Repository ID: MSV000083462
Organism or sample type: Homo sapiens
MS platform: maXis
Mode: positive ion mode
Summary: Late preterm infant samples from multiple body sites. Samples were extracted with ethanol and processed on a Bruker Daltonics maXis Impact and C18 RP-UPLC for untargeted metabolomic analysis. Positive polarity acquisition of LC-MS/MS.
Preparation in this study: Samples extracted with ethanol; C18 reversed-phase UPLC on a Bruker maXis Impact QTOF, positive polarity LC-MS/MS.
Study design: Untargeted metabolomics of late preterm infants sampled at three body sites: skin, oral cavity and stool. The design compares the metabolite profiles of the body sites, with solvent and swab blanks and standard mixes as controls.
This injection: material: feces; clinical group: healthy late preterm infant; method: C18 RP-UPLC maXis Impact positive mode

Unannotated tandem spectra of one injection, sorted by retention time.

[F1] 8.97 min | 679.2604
over 50%: m/z 365.141
15 to 50%: m/z 337.109 366.145
4 to 15%: m/z 338.112

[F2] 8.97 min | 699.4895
over 50%: m/z 184.076 699.489
4 to 15%: m/z 117.093 505.341
up to 4%: m/z 389.254

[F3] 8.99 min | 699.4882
over 50%: m/z 699.489
15 to 50%: m/z 184.076
4 to 15%: m/z 117.094
up to 4%: m/z 175.136 186.125 313.200 331.215 389.253 447.296 505.340 563.380 621.422

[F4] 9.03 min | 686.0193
over 50%: m/z 117.093 175.134 389.257 447.297 505.344 563.383
15 to 50%: m/z 99.083 115.078 157.121 186.127 233.176 313.202 331.215 429.286 448.298 506.341 621.425 679.470

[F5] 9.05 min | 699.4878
over 50%: m/z 699.488
15 to 50%: m/z 184.076
4 to 15%: m/z 117.093
up to 4%: m/z 115.076 157.107 175.135 186.127 215.150 233.175 313.203 331.214 389.256 447.297 448.304 505.343 563.384 621.430 679.470

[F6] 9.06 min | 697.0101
over 50%: m/z 117.093 175.135 389.255 447.297 505.343 563.387
15 to 50%: m/z 115.076 157.107 186.127 233.178 291.218 313.205 371.242 506.345 561.367 621.432 679.471 693.461

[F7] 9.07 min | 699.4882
over 50%: m/z 699.488
15 to 50%: m/z 184.075
4 to 15%: m/z 389.256 447.297
up to 4%: m/z 115.077 117.093 157.105 157.127 175.136 186.128 233.179 331.216 387.242 505.341 563.383 564.387 621.427 679.472

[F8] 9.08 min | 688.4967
over 50%: m/z 115.078 117.093 175.134 447.297
15 to 50%: m/z 99.083 157.124 233.178 255.156 331.213 387.239 389.254 390.264 445.281 505.338 563.382 621.425 679.465
4 to 15%: m/z 561.363

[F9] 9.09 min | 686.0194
over 50%: m/z 115.078
15 to 50%: m/z 108.089 117.094 175.135 233.178 387.244 389.255 445.281 447.298 505.338 563.388 621.420 679.470
4 to 15%: m/z 97.068 157.106 313.200 329.197 503.329

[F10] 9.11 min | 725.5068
over 50%: m/z 725.505
15 to 50%: m/z 184.076
4 to 15%: m/z 117.094 175.135 233.180 389.261 409.274 447.297 467.309 467.818 496.340 496.840 505.342 525.358 593.334 621.334 621.424 723.401

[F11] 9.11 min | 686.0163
over 50%: m/z 115.078
15 to 50%: m/z 117.093 233.176 311.186 387.239 445.282 447.299 503.331 684.459
4 to 15%: m/z 156.098 173.123 175.134 185.120 329.201 389.251 505.339 563.378 619.408

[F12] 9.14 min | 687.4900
over 50%: m/z 115.077 684.464 684.965
15 to 50%: m/z 117.094 387.239 445.284 685.473
4 to 15%: m/z 81.033 97.066 173.120 175.135 233.176 311.183 329.197 369.230 503.330 685.333 685.964

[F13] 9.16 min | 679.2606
over 50%: m/z 365.140
15 to 50%: m/z 337.108 366.142
4 to 15%: m/z 338.113

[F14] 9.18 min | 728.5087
over 50%: m/z 728.509
15 to 50%: m/z 184.076 725.505 725.844 726.177
4 to 15%: m/z 447.297 505.338 563.384 724.969 726.509 726.841
up to 4%: m/z 117.093 175.135 186.127 233.178 389.250 621.425 679.471

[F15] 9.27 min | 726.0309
over 50%: m/z 117.093 175.135 389.255 447.298 505.340 563.382 621.424 679.468
15 to 50%: m/z 115.078 157.106 157.123 184.076 186.126 215.147 233.176 409.274 506.347 680.473

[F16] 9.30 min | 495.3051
over 50%: m/z 495.306
up to 4%: m/z 184.076 247.053

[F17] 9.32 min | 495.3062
over 50%: m/z 495.306
15 to 50%: m/z 494.572
4 to 15%: m/z 495.571

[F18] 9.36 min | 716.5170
over 50%: m/z 713.484 713.986
15 to 50%: m/z 714.485
4 to 15%: m/z 115.077 117.093 175.135 233.176 380.250 389.255 409.274 438.295 447.296 467.314 496.339 505.341 525.353 621.422 714.989

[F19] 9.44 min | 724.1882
over 50%: m/z 117.093 233.178 380.250 389.254 409.271 438.291 447.300 467.315 467.819 496.336 505.338 525.357 563.383 621.428 679.465
15 to 50%: m/z 175.135 371.246 438.794

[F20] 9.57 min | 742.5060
over 50%: m/z 742.505
4 to 15%: m/z 87.045 117.092
up to 4%: m/z 115.078 184.075 203.131 387.240 447.294 475.285 503.332 505.338 563.381 621.425 679.466 719.493 720.013 737.499 740.596

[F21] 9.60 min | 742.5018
over 50%: m/z 742.505
4 to 15%: m/z 87.048 175.136 184.075 260.239
up to 4%: m/z 117.092 186.127 203.130 233.174 389.255 475.292 505.339 563.383 621.439 719.498 725.511 737.511 740.560

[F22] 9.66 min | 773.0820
over 50%: m/z 115.077 117.093 175.136 389.254 447.298 505.341 563.382 621.425 679.468
15 to 50%: m/z 157.106 157.125 186.126 233.176 313.200 331.212 506.342 737.510 771.522

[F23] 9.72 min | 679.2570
over 50%: m/z 365.139
15 to 50%: m/z 337.107 366.142
4 to 15%: m/z 338.113

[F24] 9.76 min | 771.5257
over 50%: m/z 771.524
4 to 15%: m/z 87.046 117.092 175.135 447.294 475.296 563.379
up to 4%: m/z 200.125 203.130 341.201 389.255 417.252 505.345 621.424 679.461 737.511 748.522 768.860

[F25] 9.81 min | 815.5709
over 50%: m/z 815.570
4 to 15%: m/z 175.135 389.253 447.296 505.339 563.384 621.423 737.513
up to 4%: m/z 99.082 117.092 157.106 186.128 215.147 233.176 331.214 622.430 679.467 795.554

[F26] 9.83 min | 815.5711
over 50%: m/z 815.570
4 to 15%: m/z 117.092 389.254 447.296 505.339 563.380 621.425 679.464
up to 4%: m/z 157.106 157.125 175.134 186.126 233.177 390.262 506.342 564.386 737.506 795.552

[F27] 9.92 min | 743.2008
over 50%: m/z 117.093 186.128 409.270 438.295 447.297 467.316 467.819 496.337 621.435 737.509
15 to 50%: m/z 175.134 380.251 389.253 409.773 438.794 505.341 679.466 680.474

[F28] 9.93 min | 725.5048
over 50%: m/z 725.507
15 to 50%: m/z 108.087 115.076 117.092 175.134
4 to 15%: m/z 157.126 186.122 233.176 389.255 409.272 429.285 438.293 447.297 467.320 563.378 583.400 621.426 722.560

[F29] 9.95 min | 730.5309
over 50%: m/z 184.075
15 to 50%: m/z 108.088 117.092 166.130 175.135 233.179 505.339
4 to 15%: m/z 87.046 115.076 137.107 157.124 186.126 195.153 291.217 447.300 591.537 621.423 727.166

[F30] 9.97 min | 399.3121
over 50%: m/z 399.311
4 to 15%: m/z 115.967 116.972 117.962 133.099 396.459 397.299

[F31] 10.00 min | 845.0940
over 50%: m/z 845.092
4 to 15%: m/z 117.092 175.135 186.125 389.257 447.294 505.340 563.379 621.419 679.467 737.503 795.547 843.580
up to 4%: m/z 157.104 157.122 313.200 564.384 738.510

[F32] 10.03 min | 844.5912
over 50%: m/z 844.590
4 to 15%: m/z 117.092 186.126 389.255 447.297 505.339 563.380 621.421 679.465 737.512
up to 4%: m/z 157.105 175.134 233.176 331.211 622.424 680.478 795.546 796.552

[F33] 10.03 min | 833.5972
over 50%: m/z 117.093 175.135 389.253 447.295 505.336 563.383 621.421
15 to 50%: m/z 115.077 157.109 157.123 186.126 233.177 331.212 448.303 679.464 680.467 737.508 795.555

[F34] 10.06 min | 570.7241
over 50%: m/z 570.724
4 to 15%: m/z 174.074 203.092 232.114 247.051 249.068 261.138 365.150 389.251 505.339 563.379
up to 4%: m/z 156.103 209.035 233.114 305.091 447.297 481.235 568.496

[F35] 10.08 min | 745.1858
over 50%: m/z 745.186
4 to 15%: m/z 117.092 175.133 186.126 380.252 389.254 409.269 438.290 447.298 467.311 467.816 496.338 496.837 505.335 554.375 621.420 679.463 737.508

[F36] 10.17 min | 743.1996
over 50%: m/z 117.093 175.135 389.251 438.294 467.312 496.332 505.340
15 to 50%: m/z 157.121 409.270 438.793 447.297 467.815 496.833 525.353 554.374 621.421 679.464 737.504

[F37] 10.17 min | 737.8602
over 50%: m/z 117.092 186.127 389.255 409.270 438.292 447.297 467.314 496.332 505.336 525.355 621.424
15 to 50%: m/z 157.124 175.136 233.177 380.250 554.374 563.382 679.467

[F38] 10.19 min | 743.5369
over 50%: m/z 117.093 186.126 380.252 389.253 409.272 438.290 447.297 467.314 496.333 496.837 505.339 525.358 563.380 621.423 679.464 737.510
15 to 50%: m/z 175.133 738.507

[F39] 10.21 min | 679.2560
over 50%: m/z 365.138
15 to 50%: m/z 337.107 366.142
4 to 15%: m/z 338.110

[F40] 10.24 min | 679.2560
over 50%: m/z 365.138
15 to 50%: m/z 337.106 366.143
4 to 15%: m/z 338.109

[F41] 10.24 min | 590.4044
over 50%: m/z 590.406
4 to 15%: m/z 174.073 175.073 249.064 331.211 389.253 447.292 505.344 563.380
up to 4%: m/z 155.082 203.093 204.091 232.114 247.049 261.136 307.109 365.152 409.279

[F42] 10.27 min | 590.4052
over 50%: m/z 590.405
4 to 15%: m/z 174.074 249.066 389.253 447.295 505.336
up to 4%: m/z 117.092 175.071 175.134 203.094 232.113 247.046 305.088 307.105 380.248 409.273 539.281 563.384

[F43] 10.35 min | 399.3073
over 50%: m/z 399.311
15 to 50%: m/z 115.967 396.424 397.427
4 to 15%: m/z 117.961 144.140 147.119 159.120 172.167 396.374 397.297

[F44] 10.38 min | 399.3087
over 50%: m/z 399.310
15 to 50%: m/z 396.422 397.428
4 to 15%: m/z 115.965 133.975 144.139 397.384

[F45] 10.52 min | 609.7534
over 50%: m/z 609.752
4 to 15%: m/z 174.075 203.095 204.093 232.116 247.045 249.065 251.060 261.139 389.253 409.271 447.296 505.343 563.380
up to 4%: m/z 175.071 233.111 481.232 539.272

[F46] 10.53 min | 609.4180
over 50%: m/z 609.418
4 to 15%: m/z 174.073 203.093 232.116 249.061 389.253 447.296 505.341 563.382
up to 4%: m/z 117.093 175.134 261.136 313.200 351.230 380.244 409.273 467.317 481.236

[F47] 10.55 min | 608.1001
over 50%: m/z 117.091 174.073 175.072 203.093 232.114 261.136 331.211 380.250 389.257 438.291 447.298 467.313 505.339 539.273 563.381
15 to 50%: m/z 215.145 467.810 481.232

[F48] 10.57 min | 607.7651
over 50%: m/z 117.094 174.074 203.094 409.270 447.296 496.335 505.336 563.385
15 to 50%: m/z 155.077 232.116 233.171 264.272 313.199 331.210 380.251 389.255 438.294 467.309

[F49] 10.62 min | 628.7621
over 50%: m/z 628.764
4 to 15%: m/z 99.084 117.090 174.074 175.133 203.094 232.113 233.112 331.212 389.250 409.274 438.290 447.296 505.334 563.384 625.041
up to 4%: m/z 233.178 438.794

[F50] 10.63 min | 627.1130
over 50%: m/z 624.039
4 to 15%: m/z 447.294 477.996 505.339 542.015 621.423 623.034 625.035

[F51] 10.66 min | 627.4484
over 50%: m/z 624.037
15 to 50%: m/z 625.039
4 to 15%: m/z 117.093 175.133 203.095 232.117 389.251 409.273 438.293 447.293 479.997 505.335 542.017 560.030 563.386 621.413

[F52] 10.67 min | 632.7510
over 50%: m/z 629.436
15 to 50%: m/z 629.099 629.770 630.108
4 to 15%: m/z 174.072 203.095 232.112 247.048 249.065 251.056 261.137 307.109 423.193 447.290 481.235 539.273 597.318 621.415

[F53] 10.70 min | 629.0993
over 50%: m/z 629.099
4 to 15%: m/z 174.073 389.252 409.272 438.291 447.293 467.311 496.333 505.337 563.381 621.422
up to 4%: m/z 117.090 157.105 204.088 232.117 262.135 331.210 380.247

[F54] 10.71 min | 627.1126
over 50%: m/z 624.037
4 to 15%: m/z 117.092 174.074 175.135 203.094 232.116 380.248 389.252 438.289 447.294 467.311 496.335 505.334 542.018 563.375 621.418 623.035 625.043

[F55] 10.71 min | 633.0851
over 50%: m/z 629.434 629.768
15 to 50%: m/z 174.073 203.093 232.114 249.062 307.106 505.335 563.380 621.425 630.102 630.438
4 to 15%: m/z 209.034 365.144 423.194 481.232 539.272 629.095

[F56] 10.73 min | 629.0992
over 50%: m/z 629.100
4 to 15%: m/z 389.252 447.292 505.336 563.379 621.418
up to 4%: m/z 117.092 174.075 175.134 186.125 209.035 232.116 249.064 313.199 380.247 409.271 438.291 622.428

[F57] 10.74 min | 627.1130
over 50%: m/z 624.038
15 to 50%: m/z 447.295
4 to 15%: m/z 117.092 175.134 313.196 351.227 380.246 389.252 409.270 438.290 467.314 496.336 505.336 542.011 563.383 621.419 623.039 625.038

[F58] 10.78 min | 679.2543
over 50%: m/z 337.106 365.137
15 to 50%: m/z 366.143
4 to 15%: m/z 338.111 367.146

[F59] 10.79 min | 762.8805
over 50%: m/z 117.094 175.135 232.116 409.265 438.291 447.287 467.310 496.331 525.356 737.511
15 to 50%: m/z 174.075 186.126 215.145 380.248 467.813 563.373 621.420 679.471

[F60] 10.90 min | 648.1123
over 50%: m/z 648.112
15 to 50%: m/z 337.107
4 to 15%: m/z 186.126 338.111 380.251 389.253 409.267 438.291 447.296 467.312 505.337 563.382 621.418
up to 4%: m/z 115.076 117.091 174.073 233.175 467.812
